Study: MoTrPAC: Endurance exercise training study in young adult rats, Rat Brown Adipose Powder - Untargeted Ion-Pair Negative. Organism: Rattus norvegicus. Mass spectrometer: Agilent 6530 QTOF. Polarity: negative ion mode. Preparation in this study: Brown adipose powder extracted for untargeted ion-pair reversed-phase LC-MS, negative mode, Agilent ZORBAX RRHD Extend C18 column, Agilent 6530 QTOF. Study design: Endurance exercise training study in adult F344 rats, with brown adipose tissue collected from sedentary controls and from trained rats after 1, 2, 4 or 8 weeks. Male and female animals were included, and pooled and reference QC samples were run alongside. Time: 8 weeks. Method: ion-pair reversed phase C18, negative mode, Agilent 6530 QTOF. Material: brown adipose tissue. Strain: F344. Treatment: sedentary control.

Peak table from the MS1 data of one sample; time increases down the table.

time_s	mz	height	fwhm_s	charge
804	475.015	4.9e3	46	-
804	469.014	4.5e3	20	-
804	489.013	4.2e3	27	-
804	463.005	4.2e3	28	-
804	696.040	3.6e3	25	-
804	628.037	3.6e3	58	-
804	865.056	3.4e3	40	-
804	459.006	3.4e3	25	-
804	604.030	3.0e3	9	-
804	893.061	3.0e3	39	-
804	875.058	3.0e3	33	1
804	538.017	2.9e3	24	-
804	574.025	2.9e3	22	-
804	889.059	2.7e3	51	-
804	919.053	2.4e3	41	-
804	392.990	2.3e3	23	-
805	633.031	8.9e3	46	-
805	645.028	8.1e3	58	-
805	631.025	7.5e3	57	-
805	659.033	7.4e3	62	-
805	647.030	7.3e3	58	-
805	549.019	6.9e3	58	-
805	553.017	5.4e3	45	-
805	819.050	5.2e3	38	-
805	831.056	4.7e3	38	-
805	833.050	4.5e3	16	1
805	620.033	4.5e3	32	-
805	652.040	3.9e3	28	-
805	841.058	3.8e3	10	-
805	594.031	3.6e3	59	-
805	431.003	3.3e3	18	-
805	873.053	2.9e3	34	-
805	915.060	2.5e3	23	-
805	854.053	2.3e3	34	-
806	587.020	8.1e3	49	1
806	615.029	7.6e3	53	-
806	581.023	7.5e3	53	-
806	597.026	7.2e3	59	-
806	791.044	7.0e3	50	-
806	739.040	6.6e3	50	-
806	547.018	6.1e3	37	-
806	823.048	5.2e3	50	-
806	795.046	5.1e3	42	-
806	614.028	4.2e3	44	-
806	610.035	3.6e3	41	-
806	584.029	3.2e3	18	-
806	624.040	3.2e3	33	-
806	437.001	3.2e3	25	-
806	479.010	3.1e3	23	-
806	580.035	2.9e3	32	-
806	850.061	2.4e3	36	-
807	599.261	7.9e3	5	-
807	625.031	7.1e3	60	-
807	641.031	7.1e3	57	-
807	623.027	6.9e3	60	-
807	771.044	6.5e3	46	-
807	892.211	6.2e3	8	1
807	458.239	5.2e3	5	-
807	539.020	4.9e3	31	-
807	501.010	4.6e3	23	-
807	519.009	4.3e3	27	-
807	521.012	4.3e3	20	-
807	684.239	4.2e3	5	-
807	596.030	4.1e3	33	-
807	769.214	4.0e3	5	-
807	672.041	3.9e3	47	-
807	854.193	3.4e3	4	-
807	465.009	3.4e3	25	-
807	859.062	3.3e3	27	-
807	762.051	3.2e3	21	-
807	568.019	2.9e3	42	-
807	891.053	2.8e3	30	-
807	566.026	2.7e3	15	-
807	411.000	2.4e3	15	-
807	585.329	2.3e3	4	-
808	701.033	8.5e3	48	1
808	759.039	7.8e3	51	-
808	709.036	7.6e3	61	-
808	729.039	7.2e3	49	-
808	691.036	7.0e3	64	-
808	685.030	6.6e3	33	1
808	735.042	6.2e3	51	-
808	577.025	6.2e3	64	-
808	717.040	6.1e3	43	1
808	555.354	5.6e3	5	-
808	545.013	5.4e3	28	-
808	811.050	5.3e3	45	-
808	821.047	5.1e3	49	-
808	827.051	4.7e3	29	-
808	853.053	4.0e3	34	1
808	634.035	4.0e3	40	-
808	608.033	3.7e3	50	-
808	857.058	3.7e3	39	-
808	861.059	3.5e3	38	-
808	798.059	3.3e3	11	-
808	895.059	2.8e3	39	-
808	461.006	2.7e3	23	-
809	619.025	9.2e3	47	-
809	683.033	8.3e3	48	-
809	695.031	7.9e3	59	-
809	741.040	7.8e3	53	-
809	803.043	6.3e3	37	-
809	571.025	5.4e3	47	-
809	799.049	4.9e3	48	-
809	829.051	4.8e3	47	-
809	485.006	4.1e3	17	-
809	843.053	4.1e3	50	-
809	616.035	4.1e3	27	-
809	670.035	3.9e3	33	-
809	774.046	3.6e3	19	-
809	656.046	3.5e3	19	-
809	859.055	3.3e3	26	-
809	877.057	2.9e3	54	1
809	424.999	2.5e3	21	-
810	316.921	1.1e4	84	-
810	663.028	8.1e3	56	-
810	699.034	6.8e3	45	-
810	573.013	6.7e3	33	-
810	767.046	6.6e3	32	-
810	589.027	6.5e3	60	-
810	495.012	4.7e3	39	-
810	839.053	4.1e3	37	-
810	676.041	3.9e3	49	-
810	489.006	3.9e3	18	-
810	413.002	2.3e3	10	-
811	605.016	7.6e3	17	-
811	689.036	7.0e3	54	-
811	753.044	7.0e3	45	-
811	737.040	6.5e3	53	-
811	609.031	6.3e3	53	-
811	533.010	6.1e3	19	-
811	809.046	5.7e3	47	-
811	817.054	5.6e3	21	1
811	793.047	5.4e3	49	-
811	698.037	4.1e3	28	-
811	626.035	3.8e3	42	-
811	841.053	3.7e3	22	-
811	602.034	3.6e3	13	-
811	873.064	2.9e3	17	-
812	651.029	9.9e3	45	1
812	765.042	7.5e3	44	-
812	599.023	6.9e3	49	-
812	591.028	6.9e3	50	-
812	723.038	6.8e3	55	-
812	807.047	5.8e3	48	-
812	825.051	4.8e3	49	-
812	692.043	4.4e3	48	-
812	616.026	4.4e3	25	-
812	464.301	4.3e3	5	-
812	648.036	4.1e3	39	-
812	714.037	3.9e3	37	-
812	527.297	3.8e3	5	-
812	863.061	3.6e3	44	-
812	586.015	2.9e3	6	-
812	604.031	2.6e3	9	-
812	796.060	2.6e3	13	-
812	891.071	2.4e3	16	-
813	727.034	8.9e3	53	1
813	643.032	8.1e3	56	1
813	707.036	8.1e3	45	-
813	785.047	6.6e3	48	-
813	779.046	6.3e3	45	-
813	749.044	6.0e3	49	-
813	815.048	4.9e3	45	-
813	557.014	4.6e3	25	-
813	740.046	4.5e3	38	-
813	748.047	4.3e3	41	-
813	660.039	4.2e3	49	-
813	507.009	4.2e3	29	-
813	734.046	4.2e3	43	-
813	704.045	4.1e3	42	-
813	847.059	4.0e3	29	-
813	867.062	3.6e3	24	-
813	598.031	3.5e3	31	-
813	800.058	3.4e3	33	-
813	481.005	3.3e3	27	-
813	806.048	3.3e3	26	-
813	814.057	3.1e3	25	-
813	832.061	2.9e3	37	-
813	570.020	2.4e3	9	-
813	901.064	2.4e3	14	-
813	538.013	2.3e3	21	-
814	693.034	8.2e3	53	-
814	697.036	7.9e3	45	1
814	743.040	7.4e3	48	1
814	731.035	7.1e3	46	-
814	705.037	7.1e3	57	1
814	719.035	7.0e3	55	1
814	681.029	6.9e3	61	1
814	769.044	6.8e3	49	1
814	649.026	6.7e3	57	1
814	755.042	6.5e3	51	-
814	781.047	6.0e3	45	-
814	783.052	6.0e3	51	-
814	646.033	4.7e3	49	-
814	674.040	4.5e3	40	-
814	632.028	4.4e3	45	-
814	678.042	4.2e3	30	-
814	656.040	4.1e3	28	-
814	527.010	4.1e3	18	-
